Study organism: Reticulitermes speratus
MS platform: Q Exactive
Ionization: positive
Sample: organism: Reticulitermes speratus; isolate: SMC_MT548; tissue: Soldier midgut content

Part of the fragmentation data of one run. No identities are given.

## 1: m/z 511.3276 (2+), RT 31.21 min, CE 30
S (above 50% of base peak) at m/z 89.061 133.086.
M (10-50%) at m/z 91.596 177.112 91.589 87.045 149.118 124.081.
W (below 10%) at m/z 221.139 832.415 155.099 161.227 82.256 175.693 102.068 132.938 98.273 86.949.

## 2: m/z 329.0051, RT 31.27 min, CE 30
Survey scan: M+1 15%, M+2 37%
S (above 50% of base peak) at m/z 98.985.
M (10-50%) at m/z 159.043 184.970.
W (below 10%) at m/z 174.993 227.017 90.977 116.995 266.909 172.101 167.079.

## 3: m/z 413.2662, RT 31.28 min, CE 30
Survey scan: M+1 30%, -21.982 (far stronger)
S (above 50% of base peak) at m/z 251.004 269.015 311.062 413.262.
M (10-50%) at m/z 198.172 226.968 314.002 190.992 297.858 68.996.

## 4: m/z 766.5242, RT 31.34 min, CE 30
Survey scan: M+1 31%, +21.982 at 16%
S (above 50% of base peak) at m/z 467.373 109.102 352.151 651.536.
M (10-50%) at m/z 189.913 177.016.

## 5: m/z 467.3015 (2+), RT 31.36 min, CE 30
S (above 50% of base peak) at m/z 89.061 133.086.
M (10-50%) at m/z 177.112 87.045 149.117 102.068 124.081 80.055.
W (below 10%) at m/z 73.029 91.594 107.071 221.139 134.090 73.066 155.099 265.161 131.070 169.288 77.009 266.751 86.153 138.859.

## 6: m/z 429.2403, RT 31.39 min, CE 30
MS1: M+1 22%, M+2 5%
S (above 50% of base peak) at m/z 91.595 327.077 91.590 274.894 314.719 73.454 72.487 60.515.

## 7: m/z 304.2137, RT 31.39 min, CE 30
S (above 50% of base peak) at m/z 111.117.
M (10-50%) at m/z 69.071.
W (below 10%) at m/z 112.121 199.170 71.050.

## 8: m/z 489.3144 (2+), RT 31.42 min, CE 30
S (above 50% of base peak) at m/z 89.061 133.086.
M (10-50%) at m/z 177.113 87.045 102.068 91.595 327.254 221.139.
W (below 10%) at m/z 107.071 149.118 206.190 199.126 80.055 91.590 328.255 73.029 90.064 73.066 124.081 576.944 131.071 134.089.

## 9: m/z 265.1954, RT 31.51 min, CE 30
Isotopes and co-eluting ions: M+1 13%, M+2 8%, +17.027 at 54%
S (above 50% of base peak) at m/z 84.961 97.008 163.028 139.073.
M (10-50%) at m/z 127.073 205.075 139.055 145.017 59.050 149.024 102.971 181.039 78.998.
W (below 10%) at m/z 87.045 181.102 112.896 223.085 90.977 225.104 128.057 164.031 147.068.

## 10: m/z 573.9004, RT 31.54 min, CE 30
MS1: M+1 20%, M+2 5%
S (above 50% of base peak) at m/z 426.798 499.533 426.392 192.154 130.070.

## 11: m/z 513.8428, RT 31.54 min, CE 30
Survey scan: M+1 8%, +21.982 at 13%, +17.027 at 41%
S (above 50% of base peak) at m/z 453.214 219.884 91.031 96.113 144.867 68.051 73.931.

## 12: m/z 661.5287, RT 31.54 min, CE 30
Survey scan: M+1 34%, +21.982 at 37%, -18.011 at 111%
S (above 50% of base peak) at m/z 236.238 518.494.
M (10-50%) at m/z 519.498 536.506 597.790 386.324 206.005 465.230 163.838 109.043 104.876.

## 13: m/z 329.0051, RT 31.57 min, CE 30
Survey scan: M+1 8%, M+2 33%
S (above 50% of base peak) at m/z 98.985.
M (10-50%) at m/z 184.970 159.042 174.993.
W (below 10%) at m/z 227.017 176.990 90.978 80.949 223.259 65.936 131.127 122.030 63.036.

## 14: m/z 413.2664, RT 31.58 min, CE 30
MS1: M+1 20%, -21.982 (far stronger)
S (above 50% of base peak) at m/z 269.013 251.004.
M (10-50%) at m/z 311.058 413.266 226.967 272.964 210.970 367.801.

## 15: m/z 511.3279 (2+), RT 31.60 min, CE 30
S (above 50% of base peak) at m/z 133.086 89.061.
M (10-50%) at m/z 177.113 91.592 102.069 87.045 73.029 924.256.
W (below 10%) at m/z 368.212 152.560 157.299 249.095 166.974 241.184 566.869 124.081 244.892 382.693 81.225 100.952 94.266 78.682.

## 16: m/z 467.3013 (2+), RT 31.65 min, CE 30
S (above 50% of base peak) at m/z 89.061 133.086.
M (10-50%) at m/z 177.113 91.592 87.045 102.068 149.118.
W (below 10%) at m/z 155.099 73.029 80.055 221.139 131.071 199.126 107.071 265.165 124.081 73.065 283.176 134.089 416.534 475.534 432.164.

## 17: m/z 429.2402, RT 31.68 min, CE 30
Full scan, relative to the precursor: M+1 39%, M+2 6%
S (above 50% of base peak) at m/z 91.591 327.080 315.868 99.675 116.462.
M (10-50%) at m/z 78.349 68.354 51.797 50.421 65.257.

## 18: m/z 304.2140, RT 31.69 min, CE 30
S (above 50% of base peak) at m/z 111.117.
M (10-50%) at m/z 69.071.
W (below 10%) at m/z 112.121 199.170.

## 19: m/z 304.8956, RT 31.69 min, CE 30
S (above 50% of base peak) at m/z 111.117.
M (10-50%) at m/z 69.071 112.121.
W (below 10%) at m/z 199.170 71.050 70.074.

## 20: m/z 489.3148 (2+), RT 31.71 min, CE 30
S (above 50% of base peak) at m/z 89.061 133.086.
M (10-50%) at m/z 177.113 87.045 91.593 149.118 102.068 221.139 73.029 327.252 80.055.
W (below 10%) at m/z 134.089 283.175 317.665 164.585 124.081 812.150 107.071 367.313 105.331 174.711 139.335.

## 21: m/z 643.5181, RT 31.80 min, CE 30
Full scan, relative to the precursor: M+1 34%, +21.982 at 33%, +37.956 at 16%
S (above 50% of base peak) at m/z 206.191.
M (10-50%) at m/z 500.482 207.194.
W (below 10%) at m/z 234.222 501.486 546.553 577.049 189.164 105.071 95.087 386.890 254.999 70.997 236.870.

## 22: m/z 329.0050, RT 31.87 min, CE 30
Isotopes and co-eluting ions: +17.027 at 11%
S (above 50% of base peak) at m/z 98.985.
M (10-50%) at m/z 184.970 159.042.
W (below 10%) at m/z 174.993 227.016 176.990 90.977 166.958 161.031.

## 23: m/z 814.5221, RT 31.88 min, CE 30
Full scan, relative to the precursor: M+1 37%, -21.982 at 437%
S (above 50% of base peak) at m/z 164.009.
M (10-50%) at m/z 120.967 470.745 316.792 310.194 152.811.

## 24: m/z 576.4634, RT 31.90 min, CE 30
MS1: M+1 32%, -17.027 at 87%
S (above 50% of base peak) at m/z 173.133 285.243.
M (10-50%) at m/z 95.086 564.168 105.071 85.101 197.133 201.128 84.917 194.009 269.893 107.086 83.103 63.028.

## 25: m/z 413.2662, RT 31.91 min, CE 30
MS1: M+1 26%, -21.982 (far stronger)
S (above 50% of base peak) at m/z 269.014 251.004 311.062.
M (10-50%) at m/z 413.266 66.964 112.895.

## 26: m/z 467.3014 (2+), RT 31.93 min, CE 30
S (above 50% of base peak) at m/z 89.061 133.086.
M (10-50%) at m/z 177.113 87.045 73.029 149.118.
W (below 10%) at m/z 91.595 102.068 80.055 107.071 221.139 199.125 124.081 73.066 155.099 283.174 164.105 146.095 327.203 131.071 134.090 302.009.

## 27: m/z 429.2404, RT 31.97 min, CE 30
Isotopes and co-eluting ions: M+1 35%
S (above 50% of base peak) at m/z 327.078 383.368 181.184 106.078 95.129 51.978.

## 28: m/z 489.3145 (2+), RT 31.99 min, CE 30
S (above 50% of base peak) at m/z 89.061 133.086.
M (10-50%) at m/z 177.113 87.045 149.118 91.594 146.094 80.055.
W (below 10%) at m/z 124.081 102.068 107.071 327.252 73.029 221.138 700.140 386.402 691.786 131.070 468.397 404.314 685.181 160.368.

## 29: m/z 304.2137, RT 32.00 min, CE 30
S (above 50% of base peak) at m/z 111.117.
M (10-50%) at m/z 69.071.
W (below 10%) at m/z 112.121 199.170.

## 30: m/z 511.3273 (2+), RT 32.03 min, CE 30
S (above 50% of base peak) at m/z 89.061 133.086.
M (10-50%) at m/z 177.112 91.594 102.068 87.045 73.029.
W (below 10%) at m/z 134.090 788.313 149.118 505.117 203.457 80.056 146.094 171.169 538.910 296.390 120.751 214.626 131.072 75.970 90.538.

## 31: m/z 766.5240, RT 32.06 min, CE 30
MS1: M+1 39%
S (above 50% of base peak) at m/z 109.102 367.288 467.375 71.086 483.364 97.102 277.142 196.861 203.142.

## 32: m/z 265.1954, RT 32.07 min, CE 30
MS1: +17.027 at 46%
S (above 50% of base peak) at m/z 84.961 97.008 163.028 127.073 139.073.
M (10-50%) at m/z 205.076 139.055 145.017 181.102 102.971 59.050 87.045.
W (below 10%) at m/z 225.103 78.998 149.024 135.003 90.978 189.917 101.061 120.981 223.087 116.896.

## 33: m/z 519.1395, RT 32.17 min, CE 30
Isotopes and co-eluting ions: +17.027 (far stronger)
S (above 50% of base peak) at m/z 299.062.
M (10-50%) at m/z 167.056 91.058 344.977 300.063 149.046 239.096 341.108 281.052.
W (below 10%) at m/z 73.048 209.102 299.094 359.028 415.039 225.045 345.977 405.032 80.944 106.123 64.953.

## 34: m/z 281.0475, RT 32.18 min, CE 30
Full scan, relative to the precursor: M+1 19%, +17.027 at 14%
S (above 50% of base peak) at m/z 150.027 149.024 90.977 135.946 153.956.
M (10-50%) at m/z 179.001 160.991 177.993 118.943 151.029 196.004 221.047 239.095 136.954 209.082 210.084 205.019 57.071 153.945.
W (below 10%) at m/z 149.937 134.975 55.935.

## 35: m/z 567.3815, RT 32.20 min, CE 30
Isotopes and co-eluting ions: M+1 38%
S (above 50% of base peak) at m/z 91.594 526.363 68.678 237.884 108.759.
M (10-50%) at m/z 57.131 60.767 61.646 63.354.

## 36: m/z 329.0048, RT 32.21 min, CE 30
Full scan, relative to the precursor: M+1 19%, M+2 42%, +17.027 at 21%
S (above 50% of base peak) at m/z 98.985.
M (10-50%) at m/z 159.042 184.970 227.016 174.993.
W (below 10%) at m/z 90.977 80.949 176.991 141.031 213.769.

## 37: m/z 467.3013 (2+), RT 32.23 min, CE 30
S (above 50% of base peak) at m/z 89.061 133.086.
M (10-50%) at m/z 177.113 87.045 149.118 91.593 102.068 124.081 73.029.
W (below 10%) at m/z 199.125 107.071 131.071 221.138 134.089 80.055 155.099 73.065 283.178 639.362 69.071 154.929 178.116.

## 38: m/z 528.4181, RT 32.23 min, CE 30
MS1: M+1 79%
S (above 50% of base peak) at m/z 183.118 107.087 157.102 91.055 81.071 146.109.
M (10-50%) at m/z 109.102 69.071 450.997 131.086 105.071 93.070 68.933.

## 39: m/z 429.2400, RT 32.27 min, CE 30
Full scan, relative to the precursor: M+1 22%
S (above 50% of base peak) at m/z 327.079 220.187 53.914 146.988 90.977.

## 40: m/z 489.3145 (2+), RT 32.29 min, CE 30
S (above 50% of base peak) at m/z 89.061 133.086.
M (10-50%) at m/z 177.112 87.045 91.592 149.117.
W (below 10%) at m/z 327.255 73.029 134.090 124.081 131.071 80.055 175.097 102.068 906.306 199.125 155.099 164.105 449.690 153.247 99.118 117.092.

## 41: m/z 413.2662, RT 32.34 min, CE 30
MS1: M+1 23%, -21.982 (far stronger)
S (above 50% of base peak) at m/z 251.004 269.014 311.061 413.267.
M (10-50%) at m/z 270.978 387.986 283.017 338.218 174.936 188.229 229.807 98.123.

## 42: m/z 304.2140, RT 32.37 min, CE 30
S (above 50% of base peak) at m/z 111.117.
M (10-50%) at m/z 69.071.
W (below 10%) at m/z 112.121 199.170.

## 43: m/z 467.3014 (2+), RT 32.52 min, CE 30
S (above 50% of base peak) at m/z 89.061 133.086.
M (10-50%) at m/z 177.113 87.045 91.591 221.139 149.118.
W (below 10%) at m/z 124.081 131.071 102.068 107.071 155.100 91.597 146.095 73.029 199.126 164.104 688.916 80.055 178.114 134.090 678.045.

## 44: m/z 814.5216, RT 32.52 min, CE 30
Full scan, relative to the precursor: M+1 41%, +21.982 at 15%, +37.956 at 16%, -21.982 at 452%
S (above 50% of base peak) at m/z 120.967 164.009.
M (10-50%) at m/z 279.025 205.964 262.045 121.137 170.823 145.999 97.109.

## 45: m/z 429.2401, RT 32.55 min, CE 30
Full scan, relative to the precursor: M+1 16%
S (above 50% of base peak) at m/z 91.596 91.590 215.602 203.129 223.075 204.133 92.142 93.766.
M (10-50%) at m/z 54.824.

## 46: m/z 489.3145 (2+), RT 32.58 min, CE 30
S (above 50% of base peak) at m/z 89.061 133.086.
M (10-50%) at m/z 177.112 87.045 91.594 80.055 149.118 124.081 327.255 155.099.
W (below 10%) at m/z 199.126 146.094 73.029 221.139 107.071 102.068 374.202 268.558 230.733 134.090 385.440 90.280.

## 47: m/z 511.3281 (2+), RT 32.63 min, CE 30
S (above 50% of base peak) at m/z 89.061 133.086.
M (10-50%) at m/z 177.112 91.597 87.045 91.591 149.118.
W (below 10%) at m/z 80.055 449.275 124.081 158.090 92.335 368.077 79.074 74.086.

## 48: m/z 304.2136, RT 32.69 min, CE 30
S (above 50% of base peak) at m/z 111.117.
M (10-50%) at m/z 69.071.
W (below 10%) at m/z 112.121 199.170.

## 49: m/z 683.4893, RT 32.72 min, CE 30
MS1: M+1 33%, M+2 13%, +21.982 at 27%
S (above 50% of base peak) at m/z 145.978 359.028 163.988.
M (10-50%) at m/z 592.666 91.059 302.116 117.928.

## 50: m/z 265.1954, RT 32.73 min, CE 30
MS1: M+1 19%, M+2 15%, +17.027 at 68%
S (above 50% of base peak) at m/z 84.960 97.008 163.028.
M (10-50%) at m/z 127.073 139.073 139.055 205.075 145.017 149.024 181.102 102.971 59.050 87.045 181.039 78.998.
W (below 10%) at m/z 112.897 223.086 90.978 101.061 225.102 120.981 164.030.

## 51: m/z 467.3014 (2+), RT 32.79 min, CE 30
S (above 50% of base peak) at m/z 89.061 133.086.
M (10-50%) at m/z 177.113 87.045 102.068 149.118 73.029 124.081.
W (below 10%) at m/z 80.055 91.594 221.139 155.100 199.126 107.071 131.071 90.064 73.066 687.769 87.767 134.089 794.489 87.081.

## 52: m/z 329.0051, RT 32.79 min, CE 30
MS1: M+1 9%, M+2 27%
S (above 50% of base peak) at m/z 98.985.
M (10-50%) at m/z 159.042 184.970.
W (below 10%) at m/z 174.993 227.017 176.989 90.977 157.041 323.105 122.924 94.028 80.012.

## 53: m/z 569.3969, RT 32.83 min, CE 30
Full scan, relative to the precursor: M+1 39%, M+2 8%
S (above 50% of base peak) at m/z 91.592.
M (10-50%) at m/z 213.975 194.626 78.341 57.788 72.043 80.183.

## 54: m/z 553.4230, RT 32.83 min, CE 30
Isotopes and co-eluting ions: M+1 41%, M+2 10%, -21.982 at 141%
S (above 50% of base peak) at m/z 553.423.
W (below 10%) at m/z 328.081 277.834 406.130 153.835.

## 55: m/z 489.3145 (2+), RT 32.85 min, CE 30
S (above 50% of base peak) at m/z 89.061 133.086.
M (10-50%) at m/z 177.113 87.045 149.118.
W (below 10%) at m/z 102.068 91.596 91.590 155.100 327.253 107.071 221.140 73.066 80.055 265.165 73.029 146.094 203.128 102.570 162.223 452.791 503.622.

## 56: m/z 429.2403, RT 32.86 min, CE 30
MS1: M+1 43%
S (above 50% of base peak) at m/z 327.080 101.089 108.001 68.070 68.965 105.985 53.980.

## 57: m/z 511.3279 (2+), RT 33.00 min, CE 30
S (above 50% of base peak) at m/z 133.086 89.061.
M (10-50%) at m/z 177.113 87.045 91.592 73.029 149.118 229.002 844.223.
W (below 10%) at m/z 248.523 587.264 469.558 165.294 199.125 91.547 90.062.

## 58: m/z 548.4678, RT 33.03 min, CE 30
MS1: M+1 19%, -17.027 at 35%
S (above 50% of base peak) at m/z 229.196 285.243 131.085 540.634 145.102 57.071 124.925.
M (10-50%) at m/z 81.071.

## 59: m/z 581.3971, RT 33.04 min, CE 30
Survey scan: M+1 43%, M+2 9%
S (above 50% of base peak) at m/z 526.631 231.915 402.439 147.058 81.024 72.881 92.902 56.087 61.971.

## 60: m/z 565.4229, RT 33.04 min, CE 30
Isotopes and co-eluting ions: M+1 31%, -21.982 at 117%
S (above 50% of base peak) at m/z 565.423.
M (10-50%) at m/z 89.061.
W (below 10%) at m/z 133.087 426.098 104.983.

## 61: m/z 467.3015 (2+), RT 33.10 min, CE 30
S (above 50% of base peak) at m/z 89.061 133.086.
M (10-50%) at m/z 177.112 91.595 87.045 102.068.
W (below 10%) at m/z 149.118 73.029 155.100 80.055 221.139 107.071 283.177 90.064 199.126 124.081 158.638 453.402 131.071 378.887 152.678 211.201.

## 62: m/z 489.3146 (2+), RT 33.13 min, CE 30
S (above 50% of base peak) at m/z 89.061 133.086.
M (10-50%) at m/z 177.112 87.045 91.594 149.118 124.081.
W (below 10%) at m/z 80.055 73.029 102.068 327.251 134.089 155.099 384.344 131.069 533.022 221.141 155.602 117.091 451.687 175.096 73.066.

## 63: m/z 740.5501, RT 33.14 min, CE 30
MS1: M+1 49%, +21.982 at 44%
S (above 50% of base peak) at m/z 740.546.
M (10-50%) at m/z 599.510 135.117 93.071 233.164 69.071 200.857 647.848.
